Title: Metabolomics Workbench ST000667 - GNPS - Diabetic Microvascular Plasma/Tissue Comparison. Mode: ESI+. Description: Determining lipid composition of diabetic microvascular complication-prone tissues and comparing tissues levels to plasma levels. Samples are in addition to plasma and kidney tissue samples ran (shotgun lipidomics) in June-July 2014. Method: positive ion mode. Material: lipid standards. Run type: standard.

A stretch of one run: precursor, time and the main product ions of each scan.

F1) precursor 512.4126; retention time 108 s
MZ = np.array([125.0005, 133.0857, 184.0729, 185.0762, 186.0775, 327.2010, 327.2889, 494.3477, 495.3867, 512.4116])
abundance = np.array([4, 5, 100, 44, 33, 15, 3, 9, 11, 38])

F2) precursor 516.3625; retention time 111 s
MZ = np.array([131.0066, 327.2889, 333.2979, 419.3737, 457.2876, 465.0438, 499.2841, 499.3615, 499.3843, 516.3594])
abundance = np.array([1, 15, 7, 1, 24, 2, 1, 2, 2, 100])

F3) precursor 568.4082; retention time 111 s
MZ = np.array([184.0725, 492.3410, 510.3535, 568.4059])
abundance = np.array([43, 3, 100, 15])

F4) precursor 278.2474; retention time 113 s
MZ = np.array([81.0703, 98.9756, 158.0126, 176.0212, 218.0330, 218.0734, 237.9202, 261.2186, 261.2408, 278.2480])
abundance = np.array([6, 50, 100, 8, 16, 8, 7, 12, 13, 33])

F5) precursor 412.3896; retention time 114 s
MZ = np.array([59.0627, 218.0255, 232.9830, 274.9433, 293.0063, 352.0410, 353.9434, 354.3305, 395.2559, 412.3904])
abundance = np.array([54, 9, 21, 9, 22, 13, 10, 9, 13, 100])

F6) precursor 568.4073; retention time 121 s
MZ = np.array([104.1079, 184.0733, 492.3430, 510.3531, 568.4069])
abundance = np.array([4, 14, 9, 100, 10])

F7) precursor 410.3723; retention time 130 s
MZ = np.array([59.0629, 113.1322, 115.0752, 149.0233, 167.0331, 261.1472, 279.1570, 393.2267, 393.3207, 410.3736])
abundance = np.array([46, 2, 2, 38, 4, 3, 3, 14, 2, 100])

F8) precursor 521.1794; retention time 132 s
MZ = np.array([59.0631, 195.0361, 252.9399, 338.8619, 396.9140, 400.9497, 416.9087, 416.9877, 418.9890, 521.1835])
abundance = np.array([75, 15, 4, 5, 4, 8, 5, 5, 5, 100])

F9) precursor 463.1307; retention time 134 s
MZ = np.array([207.0335, 223.0637, 266.9999, 281.0517, 297.0825, 298.9500, 298.9814, 355.0726, 371.0952, 446.1165])
abundance = np.array([27, 66, 21, 100, 44, 22, 20, 29, 35, 24])

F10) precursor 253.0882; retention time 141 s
MZ = np.array([59.0628, 88.9376, 114.9534, 116.9680, 134.9786, 152.9898, 195.0357, 253.0880])
abundance = np.array([38, 2, 3, 67, 5, 2, 100, 14])

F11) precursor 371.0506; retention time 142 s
MZ = np.array([59.0627, 116.9661, 195.0359, 232.9806, 241.1717, 266.9081, 268.9433, 310.9951, 328.9945, 354.2205])
abundance = np.array([71, 41, 100, 49, 13, 13, 17, 24, 11, 24])

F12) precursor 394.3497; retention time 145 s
MZ = np.array([133.0850, 148.8910, 149.0245, 177.1126, 195.1237, 232.9869, 250.9901, 293.0028, 377.3288, 394.3465])
abundance = np.array([28, 13, 13, 10, 100, 20, 17, 30, 97, 66])

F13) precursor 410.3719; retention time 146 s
MZ = np.array([59.0639, 113.1338, 115.0750, 149.0227, 167.0359, 250.9919, 261.1488, 279.1629, 393.2275, 410.3727])
abundance = np.array([26, 6, 9, 100, 11, 5, 5, 11, 30, 66])

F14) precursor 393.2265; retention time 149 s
MZ = np.array([149.0221, 167.0341, 199.1218, 216.9481, 271.9392, 272.9430, 290.9185, 332.9597, 333.0135, 374.9377])
abundance = np.array([100, 19, 24, 26, 29, 53, 22, 62, 18, 67])

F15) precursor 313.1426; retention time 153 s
MZ = np.array([91.0550, 118.0851, 119.0921, 121.0313, 149.0220, 205.0831, 239.0690, 295.2222, 296.1981, 313.1425])
abundance = np.array([83, 5, 6, 4, 100, 28, 6, 4, 4, 29])

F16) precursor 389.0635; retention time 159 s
MZ = np.array([116.9683, 134.9802, 195.0353, 371.0533, 389.0651])
abundance = np.array([25, 3, 100, 18, 9])

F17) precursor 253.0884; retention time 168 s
MZ = np.array([59.0627, 88.9380, 114.9527, 116.9679, 134.9780, 152.9894, 195.0353, 253.0891])
abundance = np.array([44, 3, 3, 74, 5, 3, 100, 12])

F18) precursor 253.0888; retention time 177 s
MZ = np.array([59.0630, 88.9382, 114.9514, 116.9678, 134.9774, 152.9865, 195.0354, 253.0883])
abundance = np.array([42, 2, 3, 70, 7, 2, 100, 15])

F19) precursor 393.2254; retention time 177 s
MZ = np.array([149.0226, 181.1130, 224.9712, 271.9387, 286.9830, 330.9763, 332.9707, 374.9221, 374.9398, 374.9594])
abundance = np.array([100, 17, 15, 31, 17, 18, 27, 15, 19, 26])

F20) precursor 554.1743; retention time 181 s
MZ = np.array([207.0320, 223.0627, 266.9988, 281.0508, 297.0820, 355.0692, 371.1009, 519.1380, 537.1478, 554.1748])
abundance = np.array([7, 30, 16, 21, 7, 74, 100, 5, 9, 20])

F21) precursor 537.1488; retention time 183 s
MZ = np.array([223.0640, 266.9981, 281.0523, 282.0520, 326.9656, 355.0698, 371.1003, 372.9434, 416.9310, 504.1167])
abundance = np.array([26, 30, 29, 16, 13, 86, 100, 25, 22, 19])

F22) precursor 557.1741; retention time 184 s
MZ = np.array([223.0635, 225.0605, 356.0706, 357.0684, 358.0681, 372.1013, 373.0995, 374.0993, 540.1453, 557.1721])
abundance = np.array([17, 18, 32, 43, 65, 50, 59, 100, 19, 45])

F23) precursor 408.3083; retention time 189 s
MZ = np.array([149.0236, 195.1231, 221.1751, 250.1745, 266.1724, 362.3049, 391.2696, 391.2937, 391.3398, 408.3073])
abundance = np.array([56, 48, 71, 82, 31, 29, 25, 24, 29, 100])

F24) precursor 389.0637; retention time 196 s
MZ = np.array([116.9680, 134.9782, 152.9898, 195.0359, 329.0075, 371.0550, 389.0645])
abundance = np.array([29, 4, 2, 100, 2, 19, 7])

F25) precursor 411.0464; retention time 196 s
MZ = np.array([217.0176, 232.9847, 250.9886, 333.2904, 351.3067, 411.0468])
abundance = np.array([100, 3, 3, 2, 39, 27])

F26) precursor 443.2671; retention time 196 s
MZ = np.array([309.2098, 323.2231, 327.2213, 345.2270, 365.2279, 383.2492, 401.2504, 443.2681])
abundance = np.array([100, 3, 28, 3, 5, 16, 2, 97])

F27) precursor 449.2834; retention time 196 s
MZ = np.array([104.9913, 315.2293, 356.0601, 367.2813, 389.2639, 449.2845])
abundance = np.array([7, 8, 2, 100, 18, 27])

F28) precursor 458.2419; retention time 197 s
MZ = np.array([205.9964, 309.1363, 324.1840, 327.2926, 338.9644, 339.3166, 342.1947, 398.2161, 440.2384, 458.2446])
abundance = np.array([24, 12, 38, 31, 13, 15, 17, 11, 29, 100])

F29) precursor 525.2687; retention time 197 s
MZ = np.array([180.9805, 213.0028, 391.2127, 405.2272, 409.2216, 465.2489, 525.2676])
abundance = np.array([2, 4, 21, 3, 6, 100, 32])

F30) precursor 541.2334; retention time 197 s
MZ = np.array([195.0376, 196.0405, 309.2077, 347.2630, 416.9655, 467.1966, 481.2178, 481.2580, 485.2146, 541.2390])
abundance = np.array([34, 23, 19, 16, 17, 54, 62, 18, 33, 100])

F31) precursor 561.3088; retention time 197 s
MZ = np.array([217.0179, 235.0319, 367.2821, 443.2701, 501.3163, 541.2365, 561.3107])
abundance = np.array([100, 3, 11, 6, 2, 3, 29])

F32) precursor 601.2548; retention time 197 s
MZ = np.array([195.0326, 366.1490, 407.3216, 467.1896, 467.2015, 469.2132, 481.2126, 541.2314, 559.2358, 601.2497])
abundance = np.array([16, 9, 5, 33, 19, 5, 25, 100, 6, 26])

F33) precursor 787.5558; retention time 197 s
MZ = np.array([309.2100, 327.2173, 383.2441, 401.2612, 443.2678, 475.2955, 635.4957, 653.5057, 727.5379, 787.5590])
abundance = np.array([19, 9, 12, 8, 98, 3, 9, 12, 33, 100])

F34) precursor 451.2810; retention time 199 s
MZ = np.array([59.0640, 195.0364, 284.9633, 315.2252, 369.2788, 389.2609, 390.9677, 391.0268, 408.9840, 451.2785])
abundance = np.array([45, 21, 14, 23, 11, 56, 37, 12, 13, 100])

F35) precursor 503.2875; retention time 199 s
MZ = np.array([309.2092, 327.2198, 383.2445, 443.2661, 461.2774, 503.2879])
abundance = np.array([53, 15, 11, 100, 4, 3])

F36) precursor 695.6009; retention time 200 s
MZ = np.array([351.3076, 580.5342, 695.6010])
abundance = np.array([100, 53, 30])

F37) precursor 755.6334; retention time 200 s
MZ = np.array([59.0622, 217.0186, 351.2996, 411.0436, 589.2254, 607.2299, 651.2527, 651.2888, 738.5061, 755.6410])
abundance = np.array([14, 56, 9, 100, 42, 4, 4, 12, 13, 31])

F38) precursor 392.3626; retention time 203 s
MZ = np.array([59.0628, 149.0233, 150.0256, 234.2048, 271.9388, 289.9492, 331.9978, 351.3026, 375.3422, 392.3622])
abundance = np.array([100, 34, 19, 7, 55, 15, 7, 11, 7, 62])

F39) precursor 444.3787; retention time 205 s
MZ = np.array([59.0628, 250.1753, 310.2125, 315.1790, 328.2222, 340.0090, 384.2495, 427.3031, 444.3795])
abundance = np.array([63, 4, 5, 6, 3, 5, 2, 11, 100])

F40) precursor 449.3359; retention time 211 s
MZ = np.array([59.0629, 116.9697, 195.0353, 238.9455, 256.9635, 266.9230, 326.9300, 362.9693, 362.9854, 449.3349])
abundance = np.array([81, 7, 12, 9, 5, 4, 5, 4, 4, 100])

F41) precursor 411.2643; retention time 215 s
MZ = np.array([149.0242, 150.0251, 175.0143, 217.0172, 231.0779, 232.9810, 293.0041, 355.1983, 394.2301, 411.2648])
abundance = np.array([11, 9, 9, 100, 6, 11, 8, 5, 7, 21])

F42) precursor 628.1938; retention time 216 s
MZ = np.array([223.0632, 267.0014, 281.0483, 341.0209, 355.0692, 371.0983, 429.0897, 445.1166, 593.1520, 628.1908])
abundance = np.array([22, 12, 20, 17, 81, 100, 15, 18, 9, 57])

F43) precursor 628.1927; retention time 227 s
MZ = np.array([223.0626, 266.9986, 281.0505, 341.0173, 355.0689, 371.1005, 429.0884, 445.1198, 593.1625, 628.1943])
abundance = np.array([23, 17, 16, 14, 82, 100, 14, 29, 9, 62])

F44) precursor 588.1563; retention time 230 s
MZ = np.array([135.0626, 326.9658, 403.0334, 415.0358, 477.0518, 481.0794, 493.0829, 553.1165, 571.1282, 588.1545])
abundance = np.array([36, 66, 16, 76, 100, 12, 32, 25, 24, 29])

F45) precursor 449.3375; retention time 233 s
MZ = np.array([59.0626, 195.0355, 238.9493, 282.9449, 326.9780, 344.9785, 388.9313, 388.9861, 389.2501, 449.3361])
abundance = np.array([94, 3, 5, 3, 3, 2, 3, 2, 20, 100])

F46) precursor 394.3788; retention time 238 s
MZ = np.array([59.0628, 89.0598, 133.0859, 195.1225, 232.9822, 250.9922, 293.0025, 311.0129, 377.3265, 394.3770])
abundance = np.array([100, 6, 5, 24, 10, 5, 11, 5, 22, 59])

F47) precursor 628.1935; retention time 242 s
MZ = np.array([223.0638, 266.9996, 281.0518, 297.0818, 341.0179, 355.0707, 371.1019, 429.0885, 445.1206, 628.1945])
abundance = np.array([27, 17, 18, 10, 17, 90, 100, 17, 30, 53])

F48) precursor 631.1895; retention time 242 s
MZ = np.array([355.0696, 356.0717, 357.0683, 358.0679, 371.1022, 372.1021, 373.0991, 374.1004, 448.1188, 631.1918])
abundance = np.array([18, 36, 43, 49, 19, 43, 44, 53, 23, 100])

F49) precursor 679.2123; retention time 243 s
MZ = np.array([69.0472, 452.8836, 512.9152, 554.8801, 556.8300, 575.1449, 587.9647, 616.9638, 619.0092, 679.2082])
abundance = np.array([41, 8, 9, 7, 18, 7, 9, 16, 9, 100])

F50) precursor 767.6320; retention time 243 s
MZ = np.array([117.0901, 175.1354, 233.1771, 291.2237, 483.3531, 750.6016, 750.6475, 767.6354])
abundance = np.array([7, 10, 9, 5, 100, 41, 7, 59])

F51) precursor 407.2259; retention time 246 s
MZ = np.array([136.9732, 164.9668, 182.9787, 195.0387, 222.8845, 240.9517, 286.9665, 324.9679, 347.0051, 390.3083])
abundance = np.array([58, 67, 100, 54, 61, 53, 69, 64, 70, 52])

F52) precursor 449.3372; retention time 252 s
MZ = np.array([59.0630, 195.0376, 256.9674, 282.9949, 326.9275, 449.3378])
abundance = np.array([100, 3, 3, 3, 3, 100])

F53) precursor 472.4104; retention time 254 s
MZ = np.array([59.0626, 149.0253, 195.0375, 196.0369, 411.9543, 413.2654, 414.2749, 437.3289, 455.3384, 472.4098])
abundance = np.array([44, 3, 7, 5, 11, 12, 6, 2, 7, 100])

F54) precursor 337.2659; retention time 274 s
MZ = np.array([59.0639, 98.9796, 201.0459, 216.9491, 234.9582, 256.9656, 274.9745, 277.0131, 279.0909, 337.2639])
abundance = np.array([30, 19, 37, 100, 50, 17, 12, 16, 100, 20])

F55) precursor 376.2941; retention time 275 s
MZ = np.array([116.9641, 130.0827, 256.9571, 274.9686, 292.9527, 315.9850, 341.2311, 374.2678, 376.2897])
abundance = np.array([3, 2, 5, 7, 3, 5, 2, 23, 100])

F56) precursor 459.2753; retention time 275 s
MZ = np.array([195.0367, 204.0498, 300.1464, 311.0209, 314.1546, 396.9883, 398.9873, 399.2538, 400.2612, 459.2788])
abundance = np.array([9, 8, 25, 9, 13, 13, 10, 65, 100, 68])

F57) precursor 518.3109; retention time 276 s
MZ = np.array([180.9767, 181.0082, 360.3218, 458.2801, 458.2967, 458.3411, 474.2472, 518.3120])
abundance = np.array([25, 4, 84, 2, 6, 3, 3, 100])

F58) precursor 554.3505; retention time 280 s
MZ = np.array([217.0176, 223.0611, 281.0514, 355.0692, 360.3255, 371.1017, 436.3080, 494.2634, 537.1498, 554.3495])
abundance = np.array([100, 9, 6, 15, 6, 27, 5, 4, 4, 32])

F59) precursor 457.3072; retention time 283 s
MZ = np.array([59.0634, 232.9809, 250.9915, 256.9632, 293.0017, 311.0132, 314.9850, 374.9302, 396.9886, 440.2680])
abundance = np.array([25, 27, 14, 37, 19, 10, 47, 10, 100, 23])

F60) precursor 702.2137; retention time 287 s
MZ = np.array([223.0645, 281.0497, 297.0824, 341.0179, 355.0696, 371.1006, 429.0884, 445.1201, 667.1745, 702.2116])
abundance = np.array([14, 17, 13, 25, 64, 59, 45, 41, 14, 100])

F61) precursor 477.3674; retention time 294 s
MZ = np.array([59.0625, 195.0354, 221.0828, 241.1760, 294.8984, 317.1089, 334.9350, 356.9398, 460.2867, 477.3688])
abundance = np.array([100, 5, 3, 4, 4, 4, 4, 10, 8, 88])

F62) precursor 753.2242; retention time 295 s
MZ = np.array([69.0474, 132.9884, 227.2007, 630.8126, 630.9936, 753.2229])
abundance = np.array([13, 1, 3, 4, 12, 100])

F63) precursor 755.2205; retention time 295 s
MZ = np.array([69.0463, 69.0679, 570.8491, 570.8633, 586.8107, 590.9736, 630.9313, 632.9820, 692.9377, 755.2178])
abundance = np.array([42, 5, 11, 4, 4, 15, 35, 8, 4, 100])

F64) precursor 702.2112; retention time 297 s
MZ = np.array([223.0632, 281.0509, 297.0828, 341.0182, 355.0692, 371.1014, 429.0884, 445.1198, 667.1763, 702.2106])
abundance = np.array([12, 13, 9, 22, 58, 56, 38, 40, 13, 100])

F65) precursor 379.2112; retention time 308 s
MZ = np.array([149.0221, 172.9419, 214.9527, 217.0170, 232.9650, 256.9644, 256.9979, 258.9451, 258.9631, 318.9734])
abundance = np.array([19, 14, 100, 35, 20, 23, 13, 24, 17, 56])

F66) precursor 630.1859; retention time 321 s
MZ = np.array([223.0625, 266.9994, 281.0504, 355.0692, 357.0689, 371.1001, 373.1008, 429.0923, 445.1135, 630.1893])
abundance = np.array([23, 12, 19, 73, 6, 88, 7, 6, 8, 100])

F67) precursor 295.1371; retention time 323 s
MZ = np.array([116.9680, 134.9787, 152.9873, 195.0355, 237.0834, 278.1842, 295.1354])
abundance = np.array([51, 7, 2, 86, 100, 2, 6])

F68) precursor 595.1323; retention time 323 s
MZ = np.array([281.0521, 297.0785, 355.0727, 386.8931, 401.1962, 474.9532, 490.8409, 550.9247, 574.9641, 595.1381])
abundance = np.array([100, 19, 60, 37, 26, 52, 20, 19, 24, 46])

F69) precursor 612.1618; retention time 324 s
MZ = np.array([207.0318, 223.0637, 266.9991, 281.0509, 297.0820, 299.0616, 355.0697, 373.0793, 595.1355, 612.1622])
abundance = np.array([11, 33, 6, 100, 77, 25, 95, 11, 30, 69])

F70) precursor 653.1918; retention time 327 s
MZ = np.array([59.0630, 119.0851, 468.8303, 486.8683, 532.9579, 590.8405, 592.9525, 593.1813, 608.9513, 653.1883])
abundance = np.array([38, 4, 4, 3, 2, 3, 4, 4, 3, 100])

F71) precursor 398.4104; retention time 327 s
MZ = np.array([59.0626, 99.0454, 256.9645, 257.9694, 338.0995, 338.9551, 340.3557, 381.2210, 381.3564, 398.4093])
abundance = np.array([100, 3, 8, 4, 3, 5, 12, 4, 6, 35])

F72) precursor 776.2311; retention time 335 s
MZ = np.array([281.0512, 297.0823, 341.0179, 355.0701, 371.1015, 429.0888, 445.1197, 503.1071, 741.1938, 776.2314])
abundance = np.array([24, 11, 22, 61, 67, 34, 38, 25, 26, 100])

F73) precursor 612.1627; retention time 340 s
MZ = np.array([207.0322, 223.0644, 266.9981, 281.0506, 297.0818, 299.0615, 355.0703, 371.1007, 595.1354, 612.1631])
abundance = np.array([10, 24, 9, 57, 33, 15, 80, 19, 28, 100])

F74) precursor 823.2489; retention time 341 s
MZ = np.array([59.0623, 350.8726, 452.9727, 542.8792, 628.9891, 674.9519, 761.5410, 763.2809, 778.8683, 823.2503])
abundance = np.array([8, 3, 4, 6, 34, 4, 2, 6, 2, 100])

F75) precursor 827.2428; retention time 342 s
MZ = np.array([69.0464, 450.9756, 572.9902, 615.0287, 626.9927, 632.9998, 653.5197, 809.0773, 809.0894, 827.2455])
abundance = np.array([7, 10, 6, 5, 44, 5, 5, 14, 9, 100])

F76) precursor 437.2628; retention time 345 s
MZ = np.array([59.0619, 143.1119, 195.0385, 217.0130, 256.9660, 272.9961, 274.9739, 314.9845, 316.9834, 376.9984])
abundance = np.array([30, 7, 10, 8, 100, 9, 34, 10, 32, 18])

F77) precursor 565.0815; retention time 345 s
MZ = np.array([116.9635, 195.0347, 268.9484, 295.0160, 310.9959, 329.0077, 371.0520, 450.9791, 565.0892])
abundance = np.array([3, 31, 5, 2, 8, 12, 100, 2, 12])

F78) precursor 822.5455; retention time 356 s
MZ = np.array([146.0472, 579.5328, 762.4859, 822.5508])
abundance = np.array([3, 100, 7, 13])

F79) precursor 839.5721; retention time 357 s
MZ = np.array([579.5329, 822.5477, 839.5732])
abundance = np.array([100, 12, 15])

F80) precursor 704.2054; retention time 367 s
MZ = np.array([223.0632, 266.9965, 281.0490, 297.0821, 341.0169, 355.0691, 371.0992, 429.0858, 445.1208, 704.2064])
abundance = np.array([10, 5, 11, 5, 13, 45, 54, 13, 23, 100])

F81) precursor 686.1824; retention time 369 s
MZ = np.array([223.0631, 266.9984, 281.0506, 297.0821, 355.0692, 371.1003, 373.0785, 429.0876, 669.1516, 686.1800])
abundance = np.array([10, 11, 17, 8, 100, 93, 5, 9, 3, 86])

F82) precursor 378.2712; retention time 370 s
MZ = np.array([118.9216, 136.9305, 162.9464, 180.9559, 240.0308, 256.9637, 257.9657, 264.2682, 369.2650, 378.2720])
abundance = np.array([5, 4, 23, 7, 4, 7, 11, 15, 28, 100])

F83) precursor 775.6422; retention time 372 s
MZ = np.array([184.0733, 717.5873, 775.6411])
abundance = np.array([28, 100, 14])

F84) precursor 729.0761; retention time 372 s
MZ = np.array([59.0626, 184.0732, 556.5045, 557.5067, 680.4973, 681.4976, 699.5510, 717.5878, 718.5887, 729.0764])
abundance = np.array([6, 58, 26, 17, 46, 31, 6, 100, 91, 52])

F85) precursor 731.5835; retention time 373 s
MZ = np.array([534.5193, 540.5333, 556.5013, 663.5175, 664.5195, 664.5382, 680.4956, 680.5278, 723.5922, 731.5854])
abundance = np.array([7, 8, 17, 6, 11, 11, 24, 5, 100, 31])

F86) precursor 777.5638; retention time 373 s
MZ = np.array([184.0729, 185.0751, 680.4941, 718.5919, 719.5940, 739.5700, 747.5547, 777.5648])
abundance = np.array([19, 6, 4, 14, 100, 10, 6, 12])

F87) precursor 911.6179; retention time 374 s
MZ = np.array([184.0735, 717.5872, 911.6153])
abundance = np.array([17, 100, 18])

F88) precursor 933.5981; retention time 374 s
MZ = np.array([556.5137, 680.4971, 739.5695, 933.5958])
abundance = np.array([3, 12, 100, 19])

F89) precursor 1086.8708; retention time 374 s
MZ = np.array([184.0702, 195.0374, 253.0887, 680.4944, 698.9459, 717.5865, 739.5657, 740.5706, 893.2681, 1086.8671])
abundance = np.array([7, 6, 7, 17, 5, 100, 79, 12, 15, 50])

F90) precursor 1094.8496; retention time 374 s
MZ = np.array([680.4924, 688.9560, 706.9219, 736.5627, 739.5736, 740.5732, 900.9491, 1076.9728, 1090.7089, 1094.8545])
abundance = np.array([3, 2, 25, 3, 13, 3, 28, 5, 5, 100])

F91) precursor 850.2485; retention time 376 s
MZ = np.array([281.0514, 297.0823, 341.0182, 355.0703, 371.1013, 429.0886, 445.1197, 503.1068, 815.2119, 850.2480])
abundance = np.array([17, 8, 18, 73, 62, 32, 39, 12, 30, 100])

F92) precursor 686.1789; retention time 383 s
MZ = np.array([223.0639, 266.9974, 281.0512, 297.0831, 341.0188, 355.0700, 371.1015, 373.0818, 429.0886, 686.1829])
abundance = np.array([12, 4, 17, 8, 5, 50, 33, 4, 12, 100])

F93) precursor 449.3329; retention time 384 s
MZ = np.array([59.0623, 195.0351, 197.0406, 255.0876, 282.9385, 284.9609, 346.9485, 359.2042, 388.9237, 449.3364])
abundance = np.array([100, 21, 18, 20, 20, 16, 18, 23, 17, 60])

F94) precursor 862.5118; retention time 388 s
MZ = np.array([445.2008, 463.2127, 532.2317, 715.4561, 802.4873, 820.4955, 862.5106])
abundance = np.array([11, 6, 32, 72, 100, 7, 14])

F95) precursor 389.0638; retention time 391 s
MZ = np.array([116.9684, 134.9788, 152.9880, 195.0359, 371.0540, 389.0655])
abundance = np.array([29, 4, 2, 100, 22, 7])

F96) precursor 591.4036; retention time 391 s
MZ = np.array([59.0635, 327.0499, 427.0049, 533.3477, 533.3788, 591.4030])
abundance = np.array([11, 5, 10, 100, 8, 68])

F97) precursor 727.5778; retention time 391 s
MZ = np.array([59.0623, 195.0339, 195.0483, 253.0904, 487.0667, 533.3288, 533.3679, 727.5792])
abundance = np.array([8, 8, 3, 29, 3, 9, 3, 100])

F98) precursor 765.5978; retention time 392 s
MZ = np.array([579.5312, 580.5356])
abundance = np.array([26, 100])

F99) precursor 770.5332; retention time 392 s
MZ = np.array([579.5316, 580.5344, 581.5375, 753.5486])
abundance = np.array([16, 24, 100, 10])

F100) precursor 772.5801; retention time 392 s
MZ = np.array([192.0046, 579.5330, 580.5247, 580.5424, 581.5342, 581.6741, 582.5355, 582.5726, 583.5447, 755.5566])
abundance = np.array([3, 9, 18, 6, 81, 6, 34, 8, 100, 25])

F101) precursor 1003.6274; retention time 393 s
MZ = np.array([195.0352, 253.0897, 809.5956, 942.4857, 945.5721, 1003.6268])
abundance = np.array([11, 32, 100, 3, 20, 16])

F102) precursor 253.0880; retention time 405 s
MZ = np.array([59.0631, 88.9365, 114.9514, 116.9680, 134.9778, 152.9885, 195.0358, 253.0888])
abundance = np.array([44, 2, 2, 72, 6, 3, 100, 14])

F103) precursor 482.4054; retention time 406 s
MZ = np.array([89.0586, 133.0874, 177.1117, 283.1750, 441.3018, 465.3745, 465.4013, 465.4289, 465.4616, 482.4016])
abundance = np.array([7, 13, 11, 50, 4, 15, 4, 4, 15, 100])

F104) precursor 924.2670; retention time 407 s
MZ = np.array([281.0504, 341.0172, 355.0694, 371.1005, 429.0878, 445.1190, 503.1059, 519.1373, 889.2276, 924.2660])
abundance = np.array([7, 10, 33, 35, 29, 22, 4, 4, 19, 100])

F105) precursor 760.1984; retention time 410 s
MZ = np.array([223.0636, 266.9985, 281.0506, 297.0815, 341.0173, 355.0694, 371.1011, 429.0877, 445.1188, 760.2002])
abundance = np.array([7, 5, 8, 3, 11, 50, 56, 21, 23, 100])

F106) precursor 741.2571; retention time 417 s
MZ = np.array([59.0628, 442.9771, 556.8686, 574.8954, 658.9313, 680.9620, 681.0538, 724.2155, 724.4227, 741.2561])
abundance = np.array([16, 2, 2, 2, 2, 3, 3, 3, 4, 100])

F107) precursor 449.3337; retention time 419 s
MZ = np.array([59.0627, 116.9676, 195.0350, 196.0393, 301.0069, 344.9804, 345.0184, 388.9396, 414.2915, 449.3358])
abundance = np.array([74, 4, 10, 5, 2, 3, 6, 9, 5, 100])

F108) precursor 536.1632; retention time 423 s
MZ = np.array([147.0658, 221.0853, 281.0508, 299.0630, 326.9666, 341.0195, 415.0356, 503.1050, 519.1371, 536.1633])
abundance = np.array([10, 7, 66, 10, 8, 8, 18, 21, 21, 100])

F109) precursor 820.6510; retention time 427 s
MZ = np.array([184.0732, 762.5960, 820.6497])
abundance = np.array([12, 100, 13])

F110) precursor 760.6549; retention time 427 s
MZ = np.array([184.0664, 355.0730])
abundance = np.array([8, 100])

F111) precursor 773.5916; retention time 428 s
MZ = np.array([184.0735, 579.5323, 601.5124, 725.5057, 762.5989, 763.6041, 773.5891])
abundance = np.array([16, 3, 7, 15, 100, 3, 11])

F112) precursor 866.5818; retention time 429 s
MZ = np.array([579.5350, 601.5123, 725.5087, 784.5773, 866.5825])
abundance = np.array([3, 7, 15, 98, 100])

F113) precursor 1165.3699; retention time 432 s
MZ = np.array([59.0632, 610.5870, 611.5903, 612.5920, 613.5943, 784.5773, 1165.3749])
abundance = np.array([8, 33, 95, 100, 42, 10, 7])

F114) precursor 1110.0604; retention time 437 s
MZ = np.array([558.5402, 742.5333, 1110.0656])
abundance = np.array([67, 11, 100])

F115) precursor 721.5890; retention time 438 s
MZ = np.array([579.5327, 580.5349])
abundance = np.array([13, 100])

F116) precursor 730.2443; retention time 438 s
MZ = np.array([237.0780, 311.1002, 385.1149, 579.5289, 580.5341, 681.1934, 720.5438, 721.5471, 722.5542, 730.2431])
abundance = np.array([62, 4, 3, 9, 63, 31, 5, 9, 7, 100])

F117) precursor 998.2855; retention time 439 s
MZ = np.array([281.0505, 341.0172, 355.0693, 371.1007, 429.0877, 445.1191, 503.1060, 519.1364, 963.2474, 998.2821])
abundance = np.array([10, 10, 34, 43, 30, 29, 17, 6, 25, 100])

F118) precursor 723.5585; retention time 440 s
MZ = np.array([579.5300, 580.5379, 581.5384, 582.5424, 723.5602])
abundance = np.array([3, 21, 22, 100, 95])
